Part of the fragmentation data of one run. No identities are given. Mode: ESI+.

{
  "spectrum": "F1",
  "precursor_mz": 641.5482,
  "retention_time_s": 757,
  "x": [641.5447, 639.5342, 639.3978, 612.9184, 426.7512, 361.2539, 358.9948, 351.1780, 301.0716, 300.2907, 284.9751, 264.2742, 250.0806, 232.1283, 209.1303, 203.1831, 90.9791, 87.0419],
  "i": [100.0, 50.8, 10.4, 9.1, 7.9, 8.8, 8.2, 8.5, 8.2, 8.2, 9.1, 14.2, 7.9, 9.1, 7.9, 9.1, 11.4, 8.5]
}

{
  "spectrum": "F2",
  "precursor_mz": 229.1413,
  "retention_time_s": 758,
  "x": [229.1414, 212.1179, 190.1073, 189.1226, 188.9913, 184.8882, 174.0984, 148.0809, 128.9658, 119.9734],
  "i": [100.0, 5.5, 6.8, 9.4, 8.6, 6.8, 5.2, 13.3, 9.1, 14.4]
}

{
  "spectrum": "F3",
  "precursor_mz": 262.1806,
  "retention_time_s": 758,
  "x": [262.1839, 250.0824, 243.8798, 237.9006, 215.0909, 154.9566, 152.9842, 151.0972, 133.0998, 129.0706],
  "i": [100.0, 17.1, 12.4, 21.0, 30.5, 22.9, 20.0, 24.8, 22.9, 24.8]
}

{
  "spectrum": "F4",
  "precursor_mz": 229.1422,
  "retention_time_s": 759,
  "x": [229.1427, 204.9844, 190.9081, 184.8855, 181.9786, 174.1032, 171.0550, 163.9659, 158.9646, 147.0803, 145.9568, 123.1138, 119.9724],
  "i": [100.0, 3.9, 3.8, 13.1, 4.4, 2.7, 3.5, 5.9, 3.3, 3.2, 2.7, 4.4, 7.4]
}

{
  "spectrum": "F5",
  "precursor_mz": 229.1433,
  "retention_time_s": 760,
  "x": [211.1221, 189.1063, 186.0820, 184.8904, 182.8960, 163.9680, 155.1467, 142.9924, 129.9607, 116.9522],
  "i": [22.0, 32.2, 23.7, 22.0, 35.6, 100.0, 47.4, 45.8, 54.2, 67.8]
}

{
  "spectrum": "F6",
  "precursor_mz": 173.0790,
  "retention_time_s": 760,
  "x": [173.0784, 151.9437, 133.9297, 131.0642, 126.1266, 119.9899],
  "i": [100.0, 11.9, 8.5, 7.7, 8.5, 7.3]
}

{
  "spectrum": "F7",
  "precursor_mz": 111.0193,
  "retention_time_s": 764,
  "x": [111.0231, 109.0187, 107.0112, 106.0147, 100.0118, 97.0084, 88.0030, 83.9952, 78.9968],
  "i": [53.8, 28.8, 52.3, 61.4, 30.3, 99.2, 100.0, 24.2, 27.3]
}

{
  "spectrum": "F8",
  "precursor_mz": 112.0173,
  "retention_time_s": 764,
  "x": [110.0165, 109.0164, 107.0110, 106.0125, 100.0118, 98.0014, 97.0084, 88.9999, 88.0035, 84.0520, 80.9985, 79.9894],
  "i": [78.5, 100.0, 74.7, 73.4, 63.3, 40.5, 93.7, 67.1, 27.9, 30.4, 32.9, 22.8]
}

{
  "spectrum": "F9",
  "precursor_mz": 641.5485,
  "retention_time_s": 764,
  "x": [641.5496, 639.5327, 639.3830, 622.4645, 532.6902, 530.4614, 464.8660, 447.2395, 380.4657, 373.0157, 308.8239, 300.2862, 278.9619, 265.2685, 264.2717, 247.0171, 199.2101, 109.0975],
  "i": [100.0, 56.1, 8.9, 4.2, 3.9, 3.9, 4.7, 3.9, 4.7, 5.2, 3.8, 7.6, 4.1, 4.8, 5.7, 3.8, 4.5, 4.9]
}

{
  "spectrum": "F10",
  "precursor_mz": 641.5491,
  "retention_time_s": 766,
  "x": [641.5428, 639.5339, 639.4539, 639.3805, 638.5388, 638.4705, 637.9307, 626.5995, 625.5247, 624.5709, 606.6200, 606.5708, 475.1386, 445.1299, 352.1847, 211.1629, 165.0995, 115.9644],
  "i": [100.0, 55.7, 18.5, 8.5, 7.4, 11.8, 7.2, 6.4, 7.4, 9.2, 7.2, 6.4, 7.2, 6.9, 6.2, 6.7, 6.4, 6.2]
}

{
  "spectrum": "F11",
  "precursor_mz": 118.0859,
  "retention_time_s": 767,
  "x": [118.0862, 101.0605],
  "i": [100.0, 7.0]
}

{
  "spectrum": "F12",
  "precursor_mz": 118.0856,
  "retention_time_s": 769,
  "x": [118.1246, 118.0852, 117.9641, 116.9784],
  "i": [8.0, 100.0, 14.2, 16.4]
}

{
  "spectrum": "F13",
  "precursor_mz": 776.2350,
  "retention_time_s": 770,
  "x": [776.2239, 773.6154, 773.5223, 503.1042, 446.1108, 445.1209, 434.2396, 429.0865, 373.0962, 372.1036, 371.1031, 356.0730, 355.0732, 301.0620, 299.0664, 225.0433, 223.0650, 195.0048],
  "i": [29.2, 22.6, 20.8, 20.3, 19.7, 33.9, 18.7, 20.8, 19.2, 30.3, 26.3, 18.9, 100.0, 16.3, 23.4, 39.5, 41.8, 36.8]
}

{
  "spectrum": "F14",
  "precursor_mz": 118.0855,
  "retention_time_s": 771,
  "x": [118.0857, 86.0051],
  "i": [100.0, 11.7]
}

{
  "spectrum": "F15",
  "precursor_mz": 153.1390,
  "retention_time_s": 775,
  "x": [153.1383, 153.1037, 153.0703, 152.1147],
  "i": [100.0, 5.7, 5.0, 13.1]
}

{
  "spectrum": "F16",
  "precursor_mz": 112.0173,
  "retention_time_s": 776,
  "x": [110.0150, 109.0105, 100.0113, 99.8547, 99.0030, 98.0080, 97.0094, 96.9894, 89.0009, 88.0043],
  "i": [27.6, 10.5, 84.5, 6.1, 18.8, 85.1, 100.0, 18.2, 55.2, 56.9]
}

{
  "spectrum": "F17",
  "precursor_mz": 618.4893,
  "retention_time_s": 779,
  "x": [618.4891, 616.5698, 616.4839, 615.5793, 615.5295, 604.4695, 602.4558, 574.5241, 573.5277, 528.4962, 379.1960, 329.3284, 324.1632, 308.1261, 307.1594, 296.1335, 202.1235, 194.9350],
  "i": [100.0, 19.2, 16.0, 24.6, 36.0, 8.9, 17.3, 8.3, 12.3, 6.4, 6.4, 6.2, 6.9, 14.8, 6.2, 8.4, 8.9, 7.3]
}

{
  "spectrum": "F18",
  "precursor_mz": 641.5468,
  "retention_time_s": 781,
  "x": [641.5448, 639.5966, 639.5297, 639.3861, 576.5834, 544.4675, 311.1788, 301.3023, 290.9804, 283.2566, 276.0374, 264.2766, 232.1347, 226.0436, 223.1997, 209.0231, 168.0364, 137.1000],
  "i": [100.0, 7.5, 51.2, 5.8, 5.4, 5.2, 5.8, 5.2, 6.1, 5.8, 5.2, 10.1, 15.3, 5.4, 5.6, 5.2, 7.3, 5.6]
}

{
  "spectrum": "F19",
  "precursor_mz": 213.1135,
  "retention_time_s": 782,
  "x": [213.1137, 173.0892, 153.1647, 130.0747, 128.0809, 107.0502],
  "i": [100.0, 8.9, 5.9, 6.7, 9.6, 10.7]
}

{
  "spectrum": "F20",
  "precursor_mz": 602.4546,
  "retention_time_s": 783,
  "x": [602.4611, 600.5437, 600.4396, 599.5452, 544.3748, 517.3551, 516.3425, 474.3136, 432.2608, 376.1997, 348.1590, 334.1486, 323.1602, 322.1421, 321.1364, 293.1406, 204.1050, 174.0911],
  "i": [100.0, 8.4, 5.8, 11.6, 7.0, 6.8, 6.8, 8.6, 12.9, 5.7, 8.1, 5.8, 8.9, 25.4, 11.3, 6.5, 9.9, 10.6]
}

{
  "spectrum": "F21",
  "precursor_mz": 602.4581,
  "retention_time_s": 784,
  "x": [602.4581, 600.5644, 600.5366, 599.5823, 599.5333, 587.4383, 531.3791, 475.3091, 474.3252, 460.2854, 446.2712, 348.2008, 323.1510, 322.1492, 321.1335, 320.1323, 308.1305, 307.1558],
  "i": [100.0, 5.4, 6.4, 7.4, 13.6, 4.0, 3.8, 5.8, 4.6, 5.9, 5.7, 4.2, 5.3, 4.8, 11.9, 5.2, 5.4, 4.4]
}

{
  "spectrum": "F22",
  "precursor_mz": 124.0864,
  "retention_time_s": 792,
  "x": [124.0866, 121.9668, 117.9551, 106.0469, 105.0412],
  "i": [100.0, 1.0, 1.1, 2.0, 1.1]
}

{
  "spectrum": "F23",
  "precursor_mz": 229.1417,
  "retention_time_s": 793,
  "x": [229.1427, 208.9046, 190.9054, 188.0791, 186.9812, 181.9826, 169.0945, 163.9664, 146.9533, 145.9527, 125.0674, 121.0761, 118.9626, 117.9818],
  "i": [100.0, 6.9, 4.7, 3.9, 10.3, 6.4, 6.4, 3.2, 6.7, 3.7, 4.4, 9.4, 5.9, 5.2]
}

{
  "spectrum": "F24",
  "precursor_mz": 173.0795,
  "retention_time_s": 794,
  "x": [173.0766, 133.9294, 130.0621],
  "i": [100.0, 6.4, 23.1]
}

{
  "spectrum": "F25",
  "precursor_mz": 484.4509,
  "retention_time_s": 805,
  "x": [484.4491, 481.2711, 477.4082, 443.8119, 438.0045, 425.3748, 393.2384, 242.8612, 233.1783, 211.9696, 190.9033, 187.1393, 168.0337, 140.1077, 137.1352, 131.0852, 123.0852, 122.1044],
  "i": [100.0, 3.0, 5.1, 3.6, 4.3, 3.2, 4.2, 3.9, 4.2, 3.6, 2.9, 3.5, 3.6, 3.3, 3.6, 3.5, 3.0, 2.9]
}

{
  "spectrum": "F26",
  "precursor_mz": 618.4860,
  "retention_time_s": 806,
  "x": [618.4884, 616.4776, 615.5890, 615.5344, 604.4728, 602.4557, 414.3909, 392.2151, 336.1653, 334.2386, 308.1299, 296.1316, 217.1452, 216.1386, 202.1245, 201.1133, 186.0885, 173.0837],
  "i": [62.1, 100.0, 44.3, 71.5, 9.8, 11.0, 10.2, 9.0, 8.0, 8.3, 11.8, 7.5, 40.4, 91.0, 13.8, 29.8, 6.8, 10.3]
}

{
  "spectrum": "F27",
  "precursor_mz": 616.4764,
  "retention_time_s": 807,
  "x": [616.4767, 605.4898, 573.5287, 562.4293, 558.3999, 541.8244, 477.5640, 337.1587, 336.1554, 308.1336, 217.1414, 216.1406, 204.1016, 203.1196, 202.1225, 201.1165, 173.0832, 157.0866],
  "i": [100.0, 13.6, 25.6, 12.3, 9.8, 10.4, 9.8, 24.4, 13.0, 10.1, 33.5, 67.4, 40.2, 10.8, 30.1, 14.9, 10.1, 10.1]
}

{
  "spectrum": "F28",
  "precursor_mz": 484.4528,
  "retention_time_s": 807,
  "x": [484.4519, 482.5007, 482.4203, 468.3732, 467.4250, 439.9828, 411.1302, 398.7535, 396.9612, 369.7985, 329.8219, 317.8495, 192.9787, 187.1407, 186.8842, 148.9393, 135.0563, 119.0827],
  "i": [100.0, 3.3, 7.6, 6.0, 4.6, 4.3, 7.1, 4.0, 3.8, 3.6, 4.1, 4.3, 3.5, 3.8, 3.6, 4.5, 6.8, 3.1]
}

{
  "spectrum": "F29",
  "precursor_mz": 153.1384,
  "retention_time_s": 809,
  "x": [153.1366, 135.8938, 124.0934],
  "i": [100.0, 2.5, 4.4]
}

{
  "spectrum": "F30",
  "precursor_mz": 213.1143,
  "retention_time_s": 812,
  "x": [213.1133, 195.0151, 193.1060, 169.0039, 156.0980, 131.0917, 130.0848, 111.1126, 111.0314, 86.0946],
  "i": [100.0, 6.2, 11.1, 8.8, 7.5, 6.8, 9.8, 8.5, 5.2, 6.8]
}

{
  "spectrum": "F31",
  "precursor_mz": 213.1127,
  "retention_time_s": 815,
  "x": [213.1134, 172.1066, 170.1897, 153.0482, 130.0862],
  "i": [100.0, 6.3, 9.5, 11.7, 35.1]
}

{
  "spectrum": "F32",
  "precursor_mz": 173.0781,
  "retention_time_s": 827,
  "x": [173.0787, 130.0670, 96.0684],
  "i": [100.0, 15.3, 8.8]
}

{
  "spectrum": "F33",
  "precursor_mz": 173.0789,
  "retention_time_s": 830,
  "x": [173.0774, 159.0840, 151.9335, 133.9265, 130.0826, 130.0594],
  "i": [100.0, 10.3, 4.5, 9.6, 4.5, 10.3]
}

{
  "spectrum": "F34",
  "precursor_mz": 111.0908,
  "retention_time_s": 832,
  "x": [111.0886, 98.0101, 97.0082, 93.0467, 89.0006],
  "i": [100.0, 19.5, 43.1, 19.5, 23.6]
}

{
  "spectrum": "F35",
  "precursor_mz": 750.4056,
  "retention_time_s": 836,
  "x": [748.5063, 747.6000, 747.4987, 731.3588, 713.3873, 712.3754, 711.3798, 710.3839, 709.3835, 709.2756, 695.3447, 693.3575, 577.5170, 471.1545, 333.0722, 315.0653, 299.6803, 161.0165],
  "i": [4.2, 7.7, 5.2, 4.6, 9.7, 24.8, 56.2, 66.7, 100.0, 5.2, 5.8, 15.3, 9.1, 4.4, 3.3, 3.2, 3.0, 4.2]
}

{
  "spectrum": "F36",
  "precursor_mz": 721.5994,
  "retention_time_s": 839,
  "x": [721.5949, 719.0166, 718.7298, 718.6874, 718.4733, 718.2554, 705.3725, 685.4377, 676.3387, 627.4185, 558.7066, 555.3759, 501.0883, 396.1175, 184.0679, 175.0303, 149.1300, 99.0807],
  "i": [100.0, 4.1, 11.1, 5.0, 8.2, 4.5, 4.7, 24.0, 4.8, 4.2, 4.4, 5.0, 6.1, 6.3, 4.4, 4.1, 4.2, 4.8]
}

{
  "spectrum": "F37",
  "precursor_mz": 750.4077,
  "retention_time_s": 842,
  "x": [748.6196, 747.5992, 747.0540, 732.7070, 712.3751, 711.3809, 710.3848, 709.3790, 696.9380, 695.3391, 694.3674, 693.3558, 577.5209, 521.2366, 497.0731, 471.1527, 379.7381, 312.9655],
  "i": [5.1, 6.9, 6.0, 3.2, 15.1, 33.4, 54.2, 100.0, 3.1, 3.1, 4.6, 11.5, 8.7, 4.9, 3.1, 3.7, 4.6, 3.1]
}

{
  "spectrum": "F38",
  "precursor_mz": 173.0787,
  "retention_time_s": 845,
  "x": [173.0801, 134.0966],
  "i": [100.0, 10.3]
}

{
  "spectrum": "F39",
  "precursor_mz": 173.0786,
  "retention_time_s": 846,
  "x": [173.0800, 159.0925],
  "i": [100.0, 11.5]
}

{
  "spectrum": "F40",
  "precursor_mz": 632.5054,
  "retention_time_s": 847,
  "x": [632.5066, 630.5191, 616.4891, 416.3545, 415.3572, 354.2127, 306.1471, 300.0608, 299.0637, 218.1639, 217.1477, 216.1401, 202.1230, 201.1147, 187.1051, 186.0892, 177.1294, 151.0774],
  "i": [100.0, 6.7, 8.3, 11.7, 34.4, 6.2, 7.4, 10.2, 7.2, 13.3, 56.2, 66.3, 20.6, 53.6, 6.9, 14.7, 5.3, 23.8]
}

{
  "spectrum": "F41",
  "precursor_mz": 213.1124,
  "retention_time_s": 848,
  "x": [213.1128, 187.0718, 184.0268, 130.0901, 77.0387],
  "i": [100.0, 6.4, 9.6, 25.9, 9.9]
}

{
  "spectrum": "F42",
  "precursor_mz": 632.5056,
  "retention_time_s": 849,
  "x": [632.5018, 629.5072, 616.4778, 416.3627, 415.3569, 400.7170, 377.2747, 226.9497, 218.1467, 217.1460, 216.1398, 205.1289, 204.1422, 202.1232, 201.1172, 173.0871, 151.0755, 136.9094],
  "i": [100.0, 9.1, 12.5, 16.4, 53.9, 7.1, 6.4, 10.8, 15.4, 54.6, 86.0, 7.6, 7.6, 29.4, 56.3, 8.1, 13.9, 6.6]
}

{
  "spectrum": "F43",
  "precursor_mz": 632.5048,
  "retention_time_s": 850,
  "x": [632.5062, 630.5486, 617.4654, 616.4486, 576.4420, 416.3582, 415.3601, 353.1785, 338.1927, 217.1445, 216.1390, 205.1280, 202.1221, 201.1132, 191.1078, 177.0873, 173.0859, 151.0748],
  "i": [100.0, 8.2, 7.9, 10.3, 9.4, 12.6, 47.9, 7.7, 9.1, 75.8, 96.3, 14.8, 29.7, 36.1, 8.9, 9.6, 10.9, 20.7]
}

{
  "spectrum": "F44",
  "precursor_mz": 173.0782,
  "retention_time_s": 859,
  "x": [173.0785, 148.9686, 133.9293, 131.0625, 130.0590],
  "i": [100.0, 7.2, 8.3, 10.9, 11.7]
}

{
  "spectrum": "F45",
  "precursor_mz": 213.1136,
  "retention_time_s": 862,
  "x": [213.1119, 197.1034, 145.0803, 131.0634, 130.0862],
  "i": [100.0, 6.0, 8.3, 7.1, 33.7]
}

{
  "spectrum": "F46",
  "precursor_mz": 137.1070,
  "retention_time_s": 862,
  "x": [137.1068, 80.9458],
  "i": [100.0, 8.4]
}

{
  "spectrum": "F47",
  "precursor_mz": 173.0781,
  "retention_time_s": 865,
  "x": [173.0776, 118.0543],
  "i": [100.0, 6.8]
}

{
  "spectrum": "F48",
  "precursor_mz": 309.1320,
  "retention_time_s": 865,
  "x": [309.1328, 307.1508, 290.1662, 267.0652, 258.9700, 253.0547, 245.2269, 240.9116, 225.0703, 168.0784, 90.9754, 82.9447],
  "i": [100.0, 9.5, 10.9, 13.2, 11.8, 14.1, 10.0, 14.6, 12.3, 9.5, 14.6, 8.2]
}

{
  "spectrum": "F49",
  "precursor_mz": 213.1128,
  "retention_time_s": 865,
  "x": [213.1140, 154.9898, 133.0868, 130.0876, 130.0614, 107.9466],
  "i": [100.0, 8.5, 9.2, 54.1, 6.2, 9.2]
}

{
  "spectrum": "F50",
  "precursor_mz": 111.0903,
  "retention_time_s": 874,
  "x": [111.0913, 106.0144, 92.0056, 89.0001],
  "i": [100.0, 26.3, 12.3, 22.5]
}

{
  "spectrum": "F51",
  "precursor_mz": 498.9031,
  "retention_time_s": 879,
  "x": [496.2735, 432.3745, 430.9186, 388.8597, 388.7260, 376.2064, 368.3023, 362.9168, 294.9423, 259.9447, 226.9523, 213.0047, 184.8918, 182.0757, 175.9946, 168.0096, 158.9640, 90.9755],
  "i": [6.9, 6.7, 7.9, 7.4, 6.7, 9.6, 6.9, 18.0, 9.6, 6.7, 100.0, 7.7, 6.4, 6.4, 8.1, 7.4, 31.6, 39.3]
}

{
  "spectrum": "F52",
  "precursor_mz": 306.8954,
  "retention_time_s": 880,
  "x": [305.3073, 305.1551, 288.1727, 265.0271, 262.1404, 238.9196, 218.8737, 216.8911, 214.8717, 213.9611, 212.2414, 210.8679, 187.8791, 161.0952, 158.9766, 100.1112, 90.9750, 90.9121],
  "i": [57.3, 9.5, 10.3, 9.5, 12.5, 25.4, 12.5, 19.0, 11.2, 13.8, 13.8, 8.6, 8.2, 16.8, 9.1, 13.4, 100.0, 10.3]
}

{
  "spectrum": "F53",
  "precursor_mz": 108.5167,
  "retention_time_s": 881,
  "x": [107.0140, 105.9968, 101.0166, 99.9479, 98.0119, 97.0093, 96.0084, 93.0059, 89.9483, 89.0059, 87.0029, 77.9986],
  "i": [4.8, 6.8, 7.9, 3.9, 100.0, 10.2, 32.4, 10.7, 4.8, 13.8, 61.2, 14.5]
}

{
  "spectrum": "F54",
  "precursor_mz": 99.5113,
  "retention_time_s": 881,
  "x": [98.0062, 97.0080, 96.0072, 92.9454, 89.0009, 88.0034, 87.0021, 79.0105, 78.9959, 77.9986],
  "i": [42.4, 100.0, 27.7, 5.5, 17.3, 51.1, 22.8, 8.3, 14.5, 9.8]
}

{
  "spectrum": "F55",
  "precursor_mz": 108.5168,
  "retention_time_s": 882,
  "x": [106.0170, 98.0129, 96.0073, 95.0104, 89.9998, 89.0033, 88.9498, 88.0014, 87.0030, 86.0040, 82.9949, 77.9983],
  "i": [5.9, 30.1, 31.9, 17.7, 3.4, 5.4, 3.2, 4.0, 100.0, 11.6, 6.9, 15.4]
}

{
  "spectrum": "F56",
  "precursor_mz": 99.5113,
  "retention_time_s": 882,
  "x": [98.0053, 97.0078, 96.0094, 92.9475, 89.9492, 89.0000, 88.0032, 87.0033, 78.9938, 77.9966, 74.9349],
  "i": [22.7, 100.0, 27.2, 6.2, 6.7, 19.6, 85.2, 96.7, 14.1, 11.9, 5.3]
}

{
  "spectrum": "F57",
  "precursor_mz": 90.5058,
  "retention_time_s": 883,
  "x": [88.9989, 88.0212, 88.0033, 87.0025, 82.9937, 79.9977, 79.0171, 78.9982, 77.9986],
  "i": [5.7, 11.6, 67.2, 100.0, 3.0, 6.9, 6.9, 6.6, 8.6]
}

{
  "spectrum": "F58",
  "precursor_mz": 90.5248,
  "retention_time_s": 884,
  "x": [88.0211, 88.0042, 87.0030, 79.0174, 78.9991, 77.9966],
  "i": [22.3, 28.6, 100.0, 8.3, 12.2, 6.1]
}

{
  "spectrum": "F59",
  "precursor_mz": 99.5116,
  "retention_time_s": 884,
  "x": [98.0078, 97.0094, 96.1208, 96.0085, 93.9427, 90.9500, 88.0203, 88.0016, 87.0026, 79.0186, 78.9970, 77.9955, 74.9359],
  "i": [19.9, 100.0, 10.3, 79.4, 9.9, 5.5, 21.9, 93.2, 84.6, 11.3, 19.9, 28.8, 16.4]
}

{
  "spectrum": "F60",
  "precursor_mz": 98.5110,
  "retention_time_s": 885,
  "x": [97.0093, 96.0074, 95.0085, 90.0120, 88.0215, 88.0034, 87.0022, 78.9998, 77.9989, 76.9979],
  "i": [52.0, 38.5, 9.8, 11.6, 11.3, 45.3, 100.0, 20.8, 9.2, 11.6]
}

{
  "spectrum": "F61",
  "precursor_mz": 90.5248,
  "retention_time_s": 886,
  "x": [88.0220, 88.0043, 87.0030, 82.9946, 79.0166, 78.9992, 77.9963],
  "i": [14.1, 26.3, 100.0, 6.1, 11.2, 6.4, 9.7]
}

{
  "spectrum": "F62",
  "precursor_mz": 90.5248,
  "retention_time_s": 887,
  "x": [88.0217, 88.0014, 87.0029, 79.0146, 77.9969],
  "i": [11.2, 15.2, 100.0, 3.3, 9.8]
}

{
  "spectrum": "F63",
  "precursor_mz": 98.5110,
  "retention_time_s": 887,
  "x": [96.0073, 95.0297, 89.9998, 88.0237, 88.0025, 87.0034, 86.0254, 86.0020],
  "i": [57.8, 14.2, 15.1, 14.7, 22.2, 100.0, 16.9, 27.1]
}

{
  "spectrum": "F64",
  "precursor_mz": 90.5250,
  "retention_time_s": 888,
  "x": [88.0220, 88.0019, 87.0026, 79.0154, 77.9958],
  "i": [6.7, 11.6, 100.0, 7.6, 8.2]
}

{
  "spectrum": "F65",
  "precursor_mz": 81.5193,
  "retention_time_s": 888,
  "x": [79.5186, 79.4980, 79.0832, 79.0162, 78.9870, 76.5149, 76.4991],
  "i": [10.0, 9.3, 4.2, 100.0, 3.2, 26.7, 7.2]
}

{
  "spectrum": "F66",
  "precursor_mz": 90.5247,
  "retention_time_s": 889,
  "x": [88.0240, 88.0036, 87.0026, 79.0165, 77.9977],
  "i": [6.0, 9.6, 100.0, 3.2, 16.8]
}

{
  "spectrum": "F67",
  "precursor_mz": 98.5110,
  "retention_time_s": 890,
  "x": [97.0080, 96.0080, 95.0109, 90.9474, 90.0019, 88.0007, 87.0021, 86.0052, 79.9949, 77.9965],
  "i": [8.3, 77.2, 17.7, 3.2, 6.0, 9.9, 100.0, 10.9, 4.6, 15.9]
}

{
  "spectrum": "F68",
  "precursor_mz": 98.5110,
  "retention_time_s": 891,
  "x": [97.0082, 96.0082, 91.0076, 88.0204, 88.0031, 87.0026, 86.0062, 77.9979],
  "i": [8.0, 58.3, 3.5, 4.5, 5.7, 100.0, 5.9, 3.8]
}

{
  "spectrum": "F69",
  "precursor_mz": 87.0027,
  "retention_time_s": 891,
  "x": [84.0132, 82.9784, 80.0119, 76.9966, 75.0477, 75.0096],
  "i": [100.0, 50.8, 25.4, 25.4, 9.3, 30.5]
}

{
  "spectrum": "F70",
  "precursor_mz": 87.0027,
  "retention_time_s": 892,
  "x": [87.0022, 84.0157, 80.0095, 76.9994, 75.0070],
  "i": [21.1, 100.0, 13.1, 18.3, 20.0]
}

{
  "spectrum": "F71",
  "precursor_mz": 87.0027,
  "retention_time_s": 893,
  "x": [87.0002, 85.0095, 84.0127, 83.9823, 83.9180, 82.9832, 79.9395, 76.9979],
  "i": [47.6, 15.4, 100.0, 14.0, 14.7, 22.4, 8.4, 40.6]
}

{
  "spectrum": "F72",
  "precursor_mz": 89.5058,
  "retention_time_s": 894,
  "x": [87.0029, 86.0043, 77.9971],
  "i": [100.0, 14.8, 7.8]
}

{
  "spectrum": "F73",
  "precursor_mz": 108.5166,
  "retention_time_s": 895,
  "x": [99.0148, 96.0081, 95.0104, 90.9465, 87.0027, 86.0067, 77.9973],
  "i": [6.5, 36.2, 3.8, 3.3, 100.0, 7.0, 19.8]
}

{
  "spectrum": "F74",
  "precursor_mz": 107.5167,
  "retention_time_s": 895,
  "x": [102.0262, 100.0096, 98.0097, 96.0042, 95.0117, 93.0185, 88.9510, 87.0016, 86.8982, 86.0038, 84.0132, 82.9755, 81.9971, 75.0083],
  "i": [11.6, 7.6, 10.2, 13.3, 43.1, 100.0, 19.1, 30.2, 6.2, 61.8, 52.9, 12.4, 12.0, 11.1]
}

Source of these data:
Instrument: maXis
Sample: run type: blank
Dataset: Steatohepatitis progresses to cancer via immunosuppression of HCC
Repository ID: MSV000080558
